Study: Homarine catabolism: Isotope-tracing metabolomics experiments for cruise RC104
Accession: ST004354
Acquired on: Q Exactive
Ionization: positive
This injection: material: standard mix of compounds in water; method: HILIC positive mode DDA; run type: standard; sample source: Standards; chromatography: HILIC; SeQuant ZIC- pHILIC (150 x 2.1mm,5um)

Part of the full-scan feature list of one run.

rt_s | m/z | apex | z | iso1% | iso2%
410 | 428.275 | 1.5e4 | - | - | -
410 | 352.042 | 1.5e4 | - | - | -
410 | 121.089 | 1.3e4 | - | - | -
410 | 93.022 | 1.1e4 | - | - | -
410 | 229.191 | 1.1e4 | - | - | -
410 | 167.154 | 1.0e4 | - | - | -
410 | 136.022 | 8.7e3 | - | - | -
411 | 137.075 | 2.5e4 | - | - | -
411 | 100.040 | 2.4e4 | - | - | -
411 | 102.047 | 2.2e4 | - | - | -
411 | 172.097 | 1.5e4 | - | - | -
411 | 137.017 | 1.5e4 | - | - | -
411 | 184.108 | 1.0e4 | - | - | -
411 | 172.153 | 9.6e3 | - | - | -
411 | 211.169 | 8.8e3 | - | - | -
412 | 195.123 | 1.5e4 | - | - | -
412 | 681.094 | 1.4e4 | - | - | -
412 | 213.095 | 1.4e4 | - | - | -
412 | 151.096 | 1.4e4 | - | - | -
412 | 118.123 | 1.1e4 | - | - | -
412 | 114.066 | 9.6e3 | - | - | -
412 | 316.285 | 7.7e3 | - | - | -
414 | 73.532 | 2.3e4 | - | - | -
414 | 105.013 | 2.2e4 | - | - | -
414 | 160.062 | 2.0e4 | - | - | -
414 | 222.072 | 1.7e4 | - | - | -
414 | 177.000 | 1.4e4 | - | - | -
414 | 623.171 | 1.3e4 | - | - | -
414 | 197.128 | 1.3e4 | - | - | -
414 | 116.071 | 1.0e4 | - | - | -
414 | 115.095 | 9.1e3 | - | - | -
415 | 225.146 | 2.8e4 | - | - | -
415 | 259.132 | 2.6e4 | - | - | -
415 | 335.179 | 2.5e4 | - | - | -
415 | 105.127 | 2.3e4 | - | - | -
415 | 360.228 | 1.8e4 | - | - | -
415 | 131.118 | 1.6e4 | - | - | -
415 | 199.180 | 1.5e4 | - | - | -
415 | 221.038 | 1.3e4 | - | - | -
416 | 104.062 | 2.4e4 | - | - | -
416 | 226.180 | 1.7e4 | - | - | -
416 | 176.143 | 1.1e4 | - | - | -
416 | 103.956 | 8.1e3 | - | - | -
417 | 104.792 | 3.4e4 | - | - | -
417 | 136.632 | 3.1e4 | - | - | -
417 | 137.461 | 3.0e4 | - | - | -
417 | 659.112 | 1.7e4 | - | - | -
417 | 112.087 | 1.6e4 | - | - | -
417 | 60.058 | 1.6e4 | - | - | -
417 | 408.037 | 1.2e4 | - | - | -
417 | 240.171 | 1.1e4 | - | - | -
417 | 467.101 | 1.0e4 | - | - | -
417 | 241.112 | 9.6e3 | - | - | -
417 | 178.083 | 7.6e3 | - | - | -
418 | 333.184 | 1.4e4 | - | - | -
418 | 307.008 | 1.1e4 | - | - | -
418 | 82.866 | 9.2e3 | - | - | -
418 | 83.075 | 9.0e3 | - | - | -
420 | 331.057 | 3.3e4 | - | - | -
420 | 541.148 | 2.5e4 | - | - | -
420 | 115.059 | 1.3e4 | - | - | -
420 | 228.232 | 1.3e4 | - | - | -
420 | 88.113 | 8.4e3 | - | - | -
420 | 183.161 | 8.0e3 | - | - | -
421 | 95.050 | 2.7e4 | - | - | -
421 | 209.052 | 2.7e4 | - | - | -
421 | 315.300 | 2.0e4 | - | - | -
421 | 117.066 | 1.6e4 | - | - | -
421 | 371.327 | 1.3e4 | - | - | -
421 | 294.206 | 1.1e4 | - | - | -
421 | 174.185 | 1.1e4 | - | - | -
421 | 173.129 | 1.0e4 | - | - | -
421 | 129.102 | 9.7e3 | - | - | -
421 | 99.092 | 9.6e3 | - | - | -
421 | 275.175 | 8.7e3 | - | - | -
421 | 434.082 | 8.2e3 | - | - | -
421 | 111.039 | 8.2e3 | - | - | -
421 | 112.076 | 7.9e3 | - | - | -
421 | 116.127 | 7.7e3 | - | - | -
422 | 126.055 | 1.5e4 | - | - | -
422 | 135.102 | 1.2e4 | - | - | -
422 | 500.022 | 1.2e4 | - | - | -
422 | 216.096 | 1.1e4 | - | - | -
422 | 313.143 | 9.3e3 | - | - | -
423 | 84.058 | 3.2e4 | - | - | -
423 | 478.041 | 3.2e4 | - | - | -
423 | 91.055 | 1.5e4 | - | - | -
423 | 520.355 | 1.3e4 | - | - | -
423 | 165.139 | 1.2e4 | - | - | -
423 | 137.076 | 1.1e4 | - | - | -
423 | 122.072 | 1.1e4 | - | - | -
423 | 195.122 | 8.9e3 | - | - | -
423 | 358.233 | 8.8e3 | - | - | -
425 | 464.081 | 1.9e4 | - | - | -
425 | 105.349 | 1.8e4 | - | - | -
425 | 318.950 | 1.5e4 | - | - | -
425 | 137.462 | 1.4e4 | - | - | -
425 | 104.107 | 1.0e4 | - | - | -
425 | 148.988 | 9.7e3 | - | - | -
425 | 213.147 | 9.2e3 | - | - | -
425 | 68.050 | 8.3e3 | - | - | -
426 | 194.046 | 2.0e4 | - | - | -
426 | 190.050 | 1.1e4 | - | - | -
426 | 343.079 | 8.7e3 | - | - | -
426 | 151.087 | 8.7e3 | - | - | -
426 | 172.152 | 7.3e3 | - | - | -
426 | 145.069 | 6.8e3 | - | - | -
427 | 83.056 | 2.6e4 | - | - | -
427 | 609.211 | 2.2e4 | - | - | -
427 | 425.213 | 2.0e4 | - | - | -
427 | 170.118 | 1.0e4 | - | - | -
427 | 112.062 | 8.5e3 | - | - | -
427 | 202.217 | 7.9e3 | - | - | -
427 | 235.913 | 6.9e3 | - | - | -
429 | 397.182 | 3.1e4 | - | - | -
429 | 244.118 | 1.1e4 | - | - | -
429 | 96.064 | 9.9e3 | - | - | -
429 | 247.006 | 9.4e3 | - | - | -
429 | 167.154 | 9.3e3 | - | - | -
429 | 207.073 | 7.6e3 | - | - | -
429 | 217.159 | 7.3e3 | - | - | -
429 | 144.102 | 6.7e3 | - | - | -
430 | 164.136 | 1.5e4 | - | - | -
430 | 181.163 | 1.1e4 | - | - | -
430 | 127.087 | 1.1e4 | - | - | -
430 | 145.097 | 9.9e3 | - | - | -
430 | 168.069 | 9.4e3 | - | - | -
430 | 172.064 | 8.4e3 | - | - | -
430 | 227.154 | 8.1e3 | - | - | -
430 | 170.129 | 7.6e3 | - | - | -
430 | 347.305 | 6.6e3 | - | - | -
432 | 126.055 | 1.8e4 | - | - | -
432 | 166.050 | 1.5e4 | - | - | -
432 | 229.994 | 1.5e4 | - | - | -
432 | 76.087 | 1.2e4 | - | - | -
432 | 382.218 | 7.8e3 | - | - | -
432 | 226.211 | 7.4e3 | - | - | -
433 | 158.118 | 2.9e4 | - | - | -
433 | 133.099 | 1.4e4 | - | - | -
433 | 367.207 | 1.2e4 | - | - | -
433 | 261.121 | 1.1e4 | - | - | -
433 | 182.118 | 1.0e4 | - | - | -
434 | 235.090 | 2.2e4 | - | - | -
434 | 277.151 | 1.9e4 | - | - | -
434 | 76.111 | 1.8e4 | - | - | -
434 | 251.223 | 9.4e3 | - | - | -
434 | 382.057 | 9.4e3 | - | - | -
434 | 176.066 | 9.3e3 | - | - | -
434 | 239.142 | 8.6e3 | - | - | -
434 | 399.358 | 6.8e3 | - | - | -
435 | 236.124 | 3.2e4 | - | - | -
435 | 97.029 | 1.1e4 | - | - | -
435 | 442.087 | 9.6e3 | - | - | -
435 | 153.051 | 8.1e3 | - | - | -
435 | 610.184 | 7.0e3 | - | - | -
435 | 487.157 | 6.8e3 | - | - | -
435 | 126.103 | 6.6e3 | - | - | -
437 | 233.140 | 2.7e4 | - | - | -
437 | 76.088 | 1.9e4 | - | - | -
437 | 234.056 | 1.1e4 | - | - | -
437 | 259.169 | 6.8e3 | - | - | -
438 | 248.089 | 2.2e4 | - | - | -
438 | 76.014 | 8.3e3 | - | - | -
438 | 109.102 | 6.7e3 | - | - | -
439 | 76.081 | 3.1e4 | - | - | -
439 | 76.083 | 1.4e4 | - | - | -
439 | 168.123 | 9.4e3 | - | - | -
439 | 124.038 | 8.4e3 | - | - | -
439 | 103.956 | 7.2e3 | - | - | -
441 | 270.071 | 1.3e4 | - | - | -
441 | 122.071 | 7.5e3 | - | - | -
442 | 237.109 | 1.5e4 | - | - | -
442 | 436.342 | 1.3e4 | - | - | -
442 | 369.187 | 9.8e3 | - | - | -
442 | 358.233 | 8.6e3 | - | - | -
442 | 158.081 | 8.3e3 | - | - | -
442 | 164.981 | 7.4e3 | - | - | -
442 | 115.095 | 7.4e3 | - | - | -
444 | 112.072 | 2.9e4 | - | - | -
444 | 323.138 | 1.6e4 | - | - | -
444 | 115.557 | 1.1e4 | - | - | -
444 | 354.056 | 1.1e4 | - | - | -
444 | 216.096 | 7.9e3 | - | - | -
444 | 144.102 | 6.9e3 | - | - | -
445 | 111.988 | 2.5e4 | - | - | -
445 | 76.041 | 1.5e4 | - | - | -
445 | 235.080 | 1.3e4 | - | - | -
445 | 126.078 | 1.1e4 | - | - | -
445 | 158.096 | 8.9e3 | - | - | -
445 | 244.191 | 8.4e3 | - | - | -
445 | 183.160 | 7.7e3 | - | - | -
445 | 187.126 | 7.1e3 | - | - | -
445 | 344.299 | 6.8e3 | - | - | -
445 | 216.066 | 6.6e3 | - | - | -
446 | 107.071 | 1.2e4 | - | - | -
446 | 111.039 | 9.7e3 | - | - | -
446 | 209.035 | 8.3e3 | - | - | -
446 | 180.102 | 7.2e3 | - | - | -
447 | 76.248 | 1.8e4 | - | - | -
447 | 75.905 | 1.6e4 | - | - | -
